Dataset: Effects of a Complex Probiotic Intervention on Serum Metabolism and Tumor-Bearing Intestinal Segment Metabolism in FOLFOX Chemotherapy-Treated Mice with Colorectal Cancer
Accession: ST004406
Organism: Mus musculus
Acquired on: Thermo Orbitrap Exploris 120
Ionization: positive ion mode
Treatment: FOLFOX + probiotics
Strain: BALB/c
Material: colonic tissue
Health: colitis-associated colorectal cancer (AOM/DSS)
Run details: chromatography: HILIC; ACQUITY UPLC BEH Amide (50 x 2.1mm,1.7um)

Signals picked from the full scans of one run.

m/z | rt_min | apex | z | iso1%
100.076 | 0.41 | 4.7e5 | - | -
444.383 | 0.41 | 3.3e5 | - | -
122.071 | 0.41 | 3.3e5 | - | -
302.305 | 0.42 | 3.3e6 | - | -
368.261 | 0.42 | 2.5e6 | - | -
288.290 | 0.42 | 1.9e6 | - | -
348.134 | 0.42 | 1.8e6 | - | -
409.272 | 0.42 | 1.5e6 | - | -
150.055 | 0.42 | 1.4e6 | - | -
688.478 | 0.42 | 1.2e6 | - | -
771.514 | 0.42 | 1.1e6 | - | -
290.187 | 0.42 | 8.5e5 | - | -
182.081 | 0.42 | 8.1e5 | - | -
435.287 | 0.42 | 7.9e5 | - | -
360.254 | 0.42 | 6.1e5 | - | -
275.147 | 0.42 | 5.9e5 | - | -
279.231 | 0.42 | 5.0e5 | - | -
291.121 | 0.42 | 4.7e5 | - | -
463.221 | 0.42 | 4.2e5 | - | -
496.421 | 0.42 | 3.2e5 | - | -
297.191 | 0.42 | 2.7e5 | - | -
199.999 | 0.42 | 2.6e5 | - | -
205.118 | 0.44 | 2.5e6 | - | -
451.282 | 0.44 | 1.8e6 | 1 | 19
433.271 | 0.44 | 1.3e6 | - | -
778.574 | 0.44 | 9.9e5 | - | -
89.071 | 0.44 | 8.8e5 | - | -
256.264 | 0.44 | 7.5e5 | - | -
74.060 | 0.44 | 5.6e5 | - | -
496.340 | 0.44 | 5.1e5 | - | -
313.274 | 0.44 | 3.3e5 | - | -
700.572 | 0.45 | 3.3e6 | 1 | 44
768.553 | 0.45 | 1.6e6 | 1 | 58
796.584 | 0.45 | 1.4e6 | 1 | 58
548.325 | 0.45 | 1.3e6 | - | -
395.108 | 0.45 | 1.0e6 | - | -
407.255 | 0.45 | 8.9e5 | - | -
276.170 | 0.45 | 8.2e5 | - | -
528.262 | 0.45 | 7.3e5 | - | -
369.223 | 0.45 | 7.0e5 | - | -
362.326 | 0.45 | 6.1e5 | - | -
449.265 | 0.45 | 4.5e5 | - | -
224.076 | 0.45 | 4.2e5 | - | -
470.324 | 0.45 | 4.1e5 | - | -
173.078 | 0.46 | 2.8e6 | - | -
246.242 | 0.46 | 2.8e6 | 1 | 18
537.259 | 0.46 | 2.2e6 | 1 | 49
283.128 | 0.46 | 1.9e6 | - | -
124.052 | 0.46 | 1.7e6 | - | -
286.310 | 0.46 | 1.6e6 | - | -
314.207 | 0.46 | 1.6e6 | 1 | 16
535.035 | 0.46 | 1.4e6 | - | -
168.123 | 0.46 | 1.3e6 | - | -
437.302 | 0.46 | 1.3e6 | - | -
744.553 | 0.46 | 1.1e6 | - | -
218.092 | 0.46 | 1.1e6 | - | -
279.137 | 0.46 | 1.0e6 | - | -
89.060 | 0.46 | 9.3e5 | - | -
770.566 | 0.46 | 7.3e5 | - | -
149.074 | 0.46 | 7.2e5 | - | -
336.167 | 0.46 | 7.2e5 | - | -
301.119 | 0.46 | 6.9e5 | - | -
294.145 | 0.46 | 6.7e5 | - | -
133.086 | 0.46 | 6.5e5 | - | -
189.052 | 0.46 | 5.5e5 | - | -
206.066 | 0.46 | 5.4e5 | - | -
373.244 | 0.46 | 4.6e5 | - | -
128.143 | 0.46 | 4.4e5 | - | -
368.352 | 0.46 | 3.9e5 | - | -
321.131 | 0.47 | 2.3e6 | - | -
318.148 | 0.47 | 1.2e6 | - | -
337.104 | 0.47 | 1.1e6 | - | -
451.342 | 0.47 | 9.7e5 | - | -
421.197 | 0.47 | 8.4e5 | - | -
746.567 | 0.47 | 8.2e5 | - | -
433.331 | 0.47 | 6.3e5 | - | -
140.002 | 0.47 | 5.2e5 | - | -
118.086 | 0.47 | 5.1e5 | - | -
415.320 | 0.47 | 4.3e5 | - | -
208.154 | 0.47 | 4.1e5 | - | -
460.378 | 0.47 | 3.6e5 | - | -
397.310 | 0.47 | 3.6e5 | - | -
422.290 | 0.47 | 3.6e5 | - | -
342.336 | 0.47 | 3.5e5 | - | -
158.165 | 0.47 | 2.7e5 | - | -
527.333 | 0.47 | 2.5e5 | - | -
392.279 | 0.48 | 2.1e6 | 1 | 26
328.233 | 0.48 | 1.5e6 | 1 | 18
305.157 | 0.48 | 1.1e6 | - | -
459.234 | 0.48 | 1.0e6 | - | -
300.192 | 0.48 | 9.6e5 | - | -
411.287 | 0.48 | 9.4e5 | - | -
299.149 | 0.48 | 7.0e5 | - | -
290.171 | 0.48 | 6.7e5 | - | -
102.055 | 0.48 | 6.2e5 | - | -
355.207 | 0.48 | 5.4e5 | - | -
496.399 | 0.48 | 4.8e5 | - | -
238.165 | 0.48 | 4.3e5 | - | -
575.296 | 0.48 | 3.2e5 | - | -
235.129 | 0.49 | 1.6e6 | - | -
131.118 | 0.49 | 1.6e6 | - | -
328.321 | 0.49 | 1.5e6 | 1 | 22
513.317 | 0.49 | 1.4e6 | 1 | 28
344.207 | 0.49 | 9.9e5 | - | -
130.086 | 0.49 | 9.8e5 | - | -
86.096 | 0.49 | 9.3e5 | - | -
371.262 | 0.49 | 6.3e5 | - | -
349.208 | 0.49 | 6.0e5 | - | -
149.071 | 0.49 | 6.0e5 | - | -
375.214 | 0.49 | 5.4e5 | - | -
310.310 | 0.49 | 5.0e5 | - | -
304.150 | 0.49 | 4.2e5 | - | -
456.345 | 0.49 | 3.8e5 | - | -
286.140 | 0.49 | 3.4e5 | - | -
217.118 | 0.49 | 3.2e5 | - | -
156.102 | 0.49 | 2.9e5 | - | -
233.092 | 0.49 | 2.7e5 | - | -
290.269 | 0.50 | 2.7e6 | 1 | 17
227.175 | 0.50 | 2.6e6 | 1 | 13
323.069 | 0.50 | 2.1e6 | - | -
317.211 | 0.50 | 1.9e6 | 1 | 18
352.248 | 0.50 | 1.7e6 | 1 | 20
335.221 | 0.50 | 1.0e6 | 1 | 25
171.149 | 0.50 | 9.9e5 | - | -
246.152 | 0.50 | 8.9e5 | - | -
327.201 | 0.50 | 8.8e5 | - | -
214.155 | 0.50 | 8.2e5 | - | -
495.305 | 0.50 | 5.9e5 | - | -
550.341 | 0.50 | 5.7e5 | - | -
250.956 | 0.50 | 5.7e5 | - | -
391.188 | 0.50 | 5.2e5 | - | -
364.186 | 0.50 | 4.9e5 | - | -
122.081 | 0.50 | 4.7e5 | - | -
234.982 | 0.50 | 4.4e5 | - | -
113.071 | 0.50 | 4.3e5 | - | -
136.062 | 0.50 | 4.1e5 | - | -
372.259 | 0.50 | 3.9e5 | - | -
629.195 | 0.50 | 3.9e5 | - | -
703.214 | 0.50 | 3.7e5 | - | -
289.118 | 0.50 | 3.3e5 | - | -
101.071 | 0.50 | 3.0e5 | - | -
777.233 | 0.50 | 3.0e5 | 1 | 69
135.044 | 0.50 | 2.9e5 | - | -
154.122 | 0.50 | 2.9e5 | - | -
462.274 | 0.50 | 2.8e5 | - | -
462.950 | 0.50 | 2.8e5 | - | -
704.212 | 0.50 | 2.8e5 | - | -
408.311 | 0.50 | 2.7e5 | - | -
88.050 | 0.50 | 2.7e5 | - | -
630.193 | 0.50 | 2.6e5 | - | -
380.279 | 0.51 | 3.1e6 | 1 | 24
274.176 | 0.51 | 2.6e6 | 1 | 12
337.085 | 0.51 | 1.8e6 | 1 | 15
581.239 | 0.51 | 8.6e5 | 1 | 34
129.066 | 0.51 | 6.9e5 | - | -
229.154 | 0.51 | 5.1e5 | - | -
262.237 | 0.51 | 3.9e5 | - | -
299.200 | 0.51 | 3.4e5 | - | -
365.157 | 0.51 | 3.0e5 | - | -
256.166 | 0.51 | 2.7e5 | - | -
522.286 | 0.51 | 2.6e5 | - | -
245.038 | 0.51 | 2.4e5 | - | -
88.112 | 0.52 | 1.8e6 | - | -
280.263 | 0.52 | 1.6e6 | 1 | 17
171.055 | 0.52 | 1.1e6 | - | -
500.304 | 0.52 | 9.7e5 | 1 | 28
86.060 | 0.52 | 9.0e5 | - | -
181.028 | 0.52 | 5.9e5 | - | -
140.118 | 0.52 | 4.2e5 | - | -
515.314 | 0.52 | 4.0e5 | - | -
81.045 | 0.52 | 3.2e5 | - | -
409.183 | 0.52 | 2.9e5 | - | -
286.274 | 0.52 | 2.7e5 | - | -
716.566 | 0.53 | 1.4e6 | - | -
350.087 | 0.53 | 1.2e6 | - | -
296.135 | 0.53 | 1.0e6 | - | -
353.232 | 0.53 | 7.8e5 | - | -
517.330 | 0.53 | 6.9e5 | 1 | 28
246.144 | 0.53 | 6.5e5 | - | -
367.113 | 0.53 | 5.9e5 | - | -
296.099 | 0.53 | 4.2e5 | - | -
70.029 | 0.53 | 4.2e5 | - | -
381.263 | 0.53 | 3.2e5 | - | -
103.131 | 0.53 | 3.2e5 | - | -
310.139 | 0.53 | 3.2e5 | - | -
371.228 | 0.53 | 3.1e5 | - | -
400.307 | 0.53 | 3.0e5 | - | -
446.363 | 0.53 | 2.9e5 | - | -
183.061 | 0.53 | 2.7e5 | - | -
370.259 | 0.55 | 2.5e6 | - | -
813.683 | 0.55 | 1.2e6 | 1 | 61
165.051 | 0.55 | 1.2e6 | - | -
110.071 | 0.55 | 1.0e6 | - | -
812.670 | 0.55 | 7.2e5 | - | -
85.076 | 0.55 | 6.9e5 | - | -
330.202 | 0.55 | 6.9e5 | - | -
363.253 | 0.55 | 5.6e5 | - | -
345.242 | 0.55 | 5.3e5 | - | -
498.288 | 0.55 | 5.2e5 | - | -
292.132 | 0.55 | 5.1e5 | - | -
424.306 | 0.55 | 4.7e5 | - | -
276.155 | 0.55 | 3.5e5 | - | -
242.284 | 0.55 | 3.5e5 | - | -
86.952 | 0.56 | 1.8e6 | - | -
90.178 | 0.56 | 1.7e6 | - | -
175.144 | 0.56 | 1.6e6 | - | -
260.160 | 0.56 | 1.5e6 | - | -
238.089 | 0.56 | 1.1e6 | - | -
231.134 | 0.56 | 9.5e5 | 1 | 28
115.050 | 0.56 | 7.8e5 | - | -
214.253 | 0.56 | 7.8e5 | - | -
117.102 | 0.56 | 7.1e5 | - | -
88.076 | 0.56 | 6.9e5 | - | -
396.274 | 0.56 | 6.1e5 | - | -
705.590 | 0.56 | 5.8e5 | - | -
87.176 | 0.56 | 5.5e5 | - | -
87.055 | 0.56 | 4.8e5 | - | -
731.607 | 0.56 | 4.1e5 | - | -
482.422 | 0.56 | 3.7e5 | - | -
97.040 | 0.56 | 2.6e5 | - | -
89.843 | 0.57 | 3.3e6 | - | -
788.557 | 0.57 | 3.2e6 | 1 | 44
882.599 | 0.57 | 3.1e6 | 1 | 60
878.569 | 0.57 | 3.1e6 | - | -
476.306 | 0.57 | 3.1e6 | 1 | 21
88.066 | 0.57 | 2.5e6 | - | -
87.842 | 0.57 | 2.4e6 | - | -
520.332 | 0.57 | 1.9e6 | - | -
840.587 | 0.57 | 1.9e6 | - | -
884.613 | 0.57 | 1.8e6 | - | -
880.583 | 0.57 | 1.6e6 | - | -
850.668 | 0.57 | 1.3e6 | - | -
88.178 | 0.57 | 1.3e6 | - | -
848.656 | 0.57 | 1.3e6 | - | -
87.954 | 0.57 | 1.2e6 | - | -
90.957 | 0.57 | 1.2e6 | - | -
153.066 | 0.57 | 9.4e5 | - | -
846.640 | 0.57 | 9.3e5 | - | -
804.592 | 0.57 | 9.0e5 | - | -
394.295 | 0.57 | 8.6e5 | - | -
842.603 | 0.57 | 8.5e5 | - | -
704.577 | 0.57 | 2.7e5 | - | -
764.558 | 0.58 | 2.8e6 | 1 | 42
89.619 | 0.58 | 2.8e6 | - | -
88.290 | 0.58 | 2.7e6 | - | -
824.614 | 0.58 | 2.5e6 | 1 | 56
87.064 | 0.58 | 2.3e6 | - | -
92.845 | 0.58 | 1.9e6 | - | -
92.510 | 0.58 | 1.7e6 | - | -
221.113 | 0.58 | 1.5e6 | - | -
88.401 | 0.58 | 1.3e6 | - | -
872.554 | 0.58 | 1.2e6 | - | -
83.394 | 0.58 | 1.0e6 | - | -
92.621 | 0.58 | 8.9e5 | - | -
92.958 | 0.58 | 8.8e5 | - | -
762.543 | 0.58 | 8.0e5 | 1 | 51
800.557 | 0.58 | 7.0e5 | - | -
874.566 | 0.58 | 6.2e5 | - | -
564.358 | 0.58 | 5.9e5 | - | -
92.286 | 0.58 | 5.9e5 | - | -
93.182 | 0.58 | 5.7e5 | - | -
144.065 | 0.58 | 3.6e5 | - | -
497.235 | 0.58 | 3.4e5 | - | -
203.102 | 0.58 | 2.8e5 | - | -
89.955 | 0.59 | 3.0e6 | - | -
846.539 | 0.59 | 2.2e6 | 1 | 47
90.290 | 0.59 | 2.0e6 | - | -
89.731 | 0.59 | 2.0e6 | - | -
822.596 | 0.59 | 1.8e6 | 1 | 52
738.541 | 0.59 | 1.5e6 | 1 | 52
828.550 | 0.59 | 1.5e6 | 1 | 76
844.524 | 0.59 | 1.5e6 | 1 | 54
83.170 | 0.59 | 1.1e6 | - | -
746.512 | 0.59 | 1.0e6 | 1 | 59
842.659 | 0.59 | 5.3e5 | - | -
83.282 | 0.59 | 4.6e5 | - | -
83.618 | 0.59 | 4.3e5 | - | -
83.506 | 0.59 | 4.3e5 | - | -
202.652 | 0.59 | 4.0e5 | - | -
84.284 | 0.60 | 2.2e6 | - | -
80.503 | 0.60 | 9.9e5 | - | -
740.558 | 0.60 | 9.7e5 | 1 | 69
85.399 | 0.60 | 8.6e5 | - | -
88.510 | 0.60 | 3.9e5 | - | -
808.077 | 0.60 | 3.1e5 | - | -
87.512 | 0.61 | 3.2e6 | - | -
84.397 | 0.61 | 3.1e6 | - | -
173.092 | 0.61 | 8.1e5 | - | -
82.509 | 0.61 | 6.4e5 | - | -
608.383 | 0.61 | 3.8e5 | - | -
195.644 | 0.61 | 3.7e5 | - | -
710.511 | 0.61 | 3.2e5 | - | -
792.551 | 0.62 | 3.3e6 | 1 | 49
87.288 | 0.62 | 3.2e6 | - | -
822.537 | 0.62 | 2.4e6 | 1 | 39
824.554 | 0.62 | 2.0e6 | 1 | 60
790.535 | 0.62 | 2.0e6 | - | -
794.565 | 0.62 | 1.4e6 | - | -
800.613 | 0.62 | 1.1e6 | 1 | 66
87.624 | 0.62 | 9.5e5 | - | -
722.511 | 0.62 | 8.0e5 | - | -
87.736 | 0.62 | 4.5e5 | - | -
90.291 | 0.62 | 4.2e5 | - | -
788.520 | 0.62 | 4.0e5 | - | -
86.729 | 0.62 | 4.0e5 | - | -
773.587 | 0.63 | 2.8e6 | - | -
765.524 | 0.63 | 2.2e6 | - | -
284.331 | 0.63 | 1.5e6 | 1 | 23
730.573 | 0.63 | 1.0e6 | - | -
82.957 | 0.63 | 9.6e5 | - | -
82.733 | 0.63 | 9.0e5 | - | -
312.362 | 0.63 | 5.2e5 | - | -
83.068 | 0.63 | 4.3e5 | - | -
82.844 | 0.63 | 3.9e5 | - | -
784.076 | 0.63 | 3.0e5 | - | -
81.395 | 0.64 | 2.1e6 | - | -
184.073 | 0.64 | 1.1e6 | - | -
168.065 | 0.64 | 8.5e5 | - | -
370.368 | 0.64 | 4.5e5 | - | -
783.068 | 0.64 | 3.7e5 | - | -
738.506 | 0.64 | 2.4e5 | - | -
368.352 | 0.66 | 2.5e6 | 1 | 27
84.733 | 0.66 | 1.2e6 | - | -
791.539 | 0.66 | 9.7e5 | - | -
714.543 | 0.66 | 5.2e5 | 1 | 58
189.644 | 0.66 | 3.3e5 | - | -
190.148 | 0.66 | 2.7e5 | - | -
652.413 | 0.66 | 2.6e5 | - | -
85.843 | 0.66 | 2.4e5 | - | -
342.336 | 0.67 | 3.1e6 | 1 | 21
702.542 | 0.67 | 2.6e6 | 1 | 36
754.535 | 0.67 | 2.3e6 | 1 | 55
728.558 | 0.67 | 2.1e6 | 1 | 38
716.558 | 0.67 | 1.9e6 | 1 | 49
84.081 | 0.67 | 1.5e6 | - | -
770.510 | 0.67 | 8.2e5 | 1 | 48
84.062 | 0.67 | 7.7e5 | - | -
256.299 | 0.67 | 6.7e5 | - | -
81.171 | 0.67 | 4.0e5 | - | -
731.575 | 0.67 | 4.0e5 | - | -
85.395 | 0.67 | 3.9e5 | - | -
269.160 | 0.67 | 3.2e5 | - | -
81.395 | 0.68 | 2.4e6 | - | -
700.526 | 0.68 | 2.1e6 | 1 | 41
366.336 | 0.68 | 1.2e6 | 1 | 29
81.507 | 0.68 | 1.0e6 | - | -
778.534 | 0.68 | 7.0e5 | 1 | 46
340.320 | 0.68 | 6.7e5 | 1 | 29
749.585 | 0.68 | 4.7e5 | - | -
318.279 | 0.68 | 3.5e5 | - | -
82.953 | 0.68 | 2.9e5 | - | -
705.557 | 0.68 | 2.9e5 | - | -
728.520 | 0.69 | 8.9e5 | 1 | 50
302.305 | 0.69 | 7.4e5 | 1 | 28
690.543 | 0.69 | 5.7e5 | - | -
184.206 | 0.69 | 5.4e5 | - | -
702.505 | 0.69 | 4.3e5 | - | -
785.082 | 0.69 | 3.5e5 | - | -
82.729 | 0.69 | 3.0e5 | - | -
314.305 | 0.70 | 4.7e5 | - | -
771.066 | 0.70 | 3.8e5 | 1 | 56
770.061 | 0.70 | 3.3e5 | - | -
720.589 | 0.71 | 2.4e6 | 1 | 43
704.522 | 0.71 | 2.2e6 | 1 | 47
81.731 | 0.71 | 1.5e6 | - | -
748.579 | 0.71 | 1.3e6 | - | -
692.557 | 0.71 | 1.2e6 | 1 | 43
228.268 | 0.71 | 1.2e6 | - | -
732.519 | 0.71 | 5.7e5 | - | -
81.842 | 0.71 | 3.4e5 | - | -
208.154 | 0.71 | 3.3e5 | - | -
78.616 | 0.71 | 2.8e5 | - | -
716.522 | 0.72 | 3.1e6 | 1 | 50
718.536 | 0.72 | 3.1e6 | 1 | 39
78.505 | 0.72 | 6.6e5 | - | -
800.578 | 0.72 | 4.6e5 | - | -
302.171 | 0.72 | 3.6e5 | - | -
826.596 | 0.72 | 3.4e5 | 1 | 84
690.505 | 0.72 | 3.1e5 | - | -
381.263 | 0.72 | 2.8e5 | - | -
314.341 | 0.72 | 2.6e5 | - | -
300.191 | 0.73 | 1.1e6 | 1 | 16
678.505 | 0.73 | 6.8e5 | - | -
99.055 | 0.73 | 5.8e5 | - | -
750.600 | 0.73 | 5.6e5 | 1 | 51
81.045 | 0.73 | 3.8e5 | - | -
758.065 | 0.73 | 3.3e5 | - | -
281.295 | 0.73 | 2.8e5 | - | -
813.680 | 0.73 | 2.6e5 | - | -
454.389 | 0.73 | 2.6e5 | - | -
95.060 | 0.73 | 2.5e5 | - | -
452.373 | 0.73 | 2.4e5 | - | -
244.190 | 0.74 | 1.9e6 | 1 | 17
448.342 | 0.74 | 8.2e5 | 1 | 32
429.376 | 0.74 | 6.4e5 | - | -
150.055 | 0.74 | 5.8e5 | - | -
198.185 | 0.74 | 4.7e5 | - | -
180.174 | 0.74 | 3.8e5 | - | -
275.277 | 0.74 | 3.6e5 | - | -
320.145 | 0.74 | 3.3e5 | - | -
